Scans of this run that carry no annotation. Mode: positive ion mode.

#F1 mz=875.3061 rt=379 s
S, over 40% at m/z 283.096; 255.102.
M, 10 to 40% at m/z 256.105; 227.107.
W, up to 10% at m/z 564.214; 563.207; 549.190; 535.213; 522.200; 521.197; 505.205; 503.186; 295.096; 284.100.

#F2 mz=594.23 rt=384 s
S, over 40% at m/z 298.119; 297.112; 269.117.
M, 10 to 40% at m/z 255.101.
W, up to 10% at m/z 309.112; 299.124; 283.096; 281.116; 270.121; 256.105; 254.093; 241.122; 239.106; 227.107.

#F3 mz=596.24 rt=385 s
S, over 40% at m/z 269.117.
M, 10 to 40% at m/z 298.117; 297.112; 270.120; 241.122.
W, up to 10% at m/z 310.115; 309.112; 299.123; 285.111; 271.123; 256.105; 255.101; 242.126; 227.107.

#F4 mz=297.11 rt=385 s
S, over 40% at m/z 269.117.
M, 10 to 40% at m/z 297.112; 270.121; 255.101; 254.094.
W, up to 10% at m/z 283.096; 237.091; 227.107; 209.096; 97.102; 95.086; 83.086; 81.070; 69.070.

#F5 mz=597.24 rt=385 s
S, over 40% at m/z 270.120; 269.117.
M, 10 to 40% at m/z 299.122; 298.117; 297.112; 271.123; 242.126; 241.122.
W, up to 10% at m/z 310.115; 309.112; 300.126; 285.110; 256.105; 255.101.

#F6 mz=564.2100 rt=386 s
S, over 40% at m/z 309.112; 255.102.
M, 10 to 40% at m/z 310.115; 297.112; 295.133; 281.117; 269.117; 256.105; 242.090; 241.086; 227.107.
W, up to 10% at m/z 282.123; 239.106; 228.110.

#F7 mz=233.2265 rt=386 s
S, over 40% at m/z 135.117; 121.101; 95.086; 81.070; 67.055.
M, 10 to 40% at m/z 233.226; 151.148; 149.133; 109.101; 107.086; 93.070; 83.086; 79.055; 69.071.

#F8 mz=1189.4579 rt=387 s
S, over 40% at m/z 298.119; 297.112; 269.117.
W, up to 10% at m/z 312.136; 309.112; 299.124; 285.112; 283.096; 270.121; 265.086; 255.102; 254.093; 241.122; 237.091.

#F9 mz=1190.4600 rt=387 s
S, over 40% at m/z 298.118; 297.112; 269.117.
M, 10 to 40% at m/z 299.123; 270.121.
W, up to 10% at m/z 309.112; 285.111; 283.096; 265.086; 256.105; 255.101; 254.093; 241.122; 237.091.

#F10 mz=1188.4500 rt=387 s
S, over 40% at m/z 298.119; 297.112; 269.117.
W, up to 10% at m/z 312.136; 309.112; 299.124; 283.096; 270.122; 265.086; 255.101; 254.093; 241.122.

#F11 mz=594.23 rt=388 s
S, over 40% at m/z 298.119; 297.112; 269.117.
M, 10 to 40% at m/z 255.102.
W, up to 10% at m/z 312.136; 309.112; 299.124; 283.097; 270.122; 265.086; 254.094; 241.122; 237.091; 227.107.

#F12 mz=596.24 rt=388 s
S, over 40% at m/z 269.117.
M, 10 to 40% at m/z 299.123; 298.118; 297.112; 270.121; 255.101; 241.122.
W, up to 10% at m/z 309.111; 283.096; 271.124; 265.086; 256.105; 254.093; 237.091.

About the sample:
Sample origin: Euphorbiaceae
Mass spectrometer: Q-Exactive Plus
Study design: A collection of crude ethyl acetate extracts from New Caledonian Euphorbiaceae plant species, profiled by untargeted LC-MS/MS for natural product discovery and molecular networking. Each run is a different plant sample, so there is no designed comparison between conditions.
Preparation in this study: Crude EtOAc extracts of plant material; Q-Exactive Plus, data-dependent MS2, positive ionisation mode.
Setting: New Caledonia
Extract: ethyl acetate
Method: Q-Exactive Plus, ddMS2, positive mode
Material: plant crude extract
Study: New Caledonian Euphorbiaceae part1
